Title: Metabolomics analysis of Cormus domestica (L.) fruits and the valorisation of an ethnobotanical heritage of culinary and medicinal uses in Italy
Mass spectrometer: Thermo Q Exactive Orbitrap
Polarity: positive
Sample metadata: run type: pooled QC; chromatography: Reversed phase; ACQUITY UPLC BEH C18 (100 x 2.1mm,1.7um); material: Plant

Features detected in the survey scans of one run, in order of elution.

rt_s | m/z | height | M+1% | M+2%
458 | 395.1673 | 1.7e6 | 21 | -
459 | 320.2946 | 9.5e6 | 22 | -
459 | 239.1250 | 1.9e6 | 13 | -
459 | 293.1357 | 1.2e6 | - | -
459 | 221.1144 | 1.1e6 | - | -
461 | 209.1143 | 1.5e6 | - | -
461 | 447.2197 | 1.4e6 | 21 | -
462 | 528.7326 | 1.1e6 | 94 | -
462 | 151.1479 | 4.6e6 | 11 | -
462 | 169.1585 | 1.9e6 | - | -
462 | 337.1983 | 1.3e6 | 22 | -
462 | 550.7145 | 1.1e6 | 86 | -
463 | 229.1796 | 3.0e6 | 17 | -
463 | 814.5772 | 2.1e6 | 90 | -
463 | 215.1639 | 1.4e6 | - | -
465 | 263.1615 | 2.2e6 | 14 | -
465 | 186.2214 | 2.0e6 | 14 | -
465 | 233.1508 | 1.1e6 | - | -
466 | 162.9914 | 1.4e6 | - | -
466 | 244.2268 | 1.1e6 | - | -
467 | 239.1613 | 4.1e6 | 12 | -
467 | 241.1405 | 1.8e6 | - | -
467 | 197.1535 | 1.1e6 | - | -
467 | 223.1690 | 2.2e6 | 16 | -
467 | 566.4272 | 1.2e6 | 102 | -
467 | 261.1458 | 1.2e6 | - | -
467 | 588.4089 | 1.4e6 | 80 | -
468 | 237.1846 | 1.3e6 | - | -
469 | 277.1772 | 7.0e6 | 16 | -
469 | 255.1952 | 3.4e6 | 18 | -
469 | 325.1618 | 1.1e6 | - | -
469 | 539.2094 | 1.3e6 | 25 | -
470 | 162.9914 | 1.4e6 | - | -
470 | 255.1588 | 2.3e6 | 16 | -
470 | 172.2057 | 1.0e6 | - | -
471 | 277.1408 | 2.8e6 | 14 | -
471 | 256.0457 | 1.9e6 | - | -
471 | 604.1218 | 1.0e6 | 84 | -
472 | 278.0278 | 1.9e6 | - | -
472 | 125.9861 | 4.6e6 | - | -
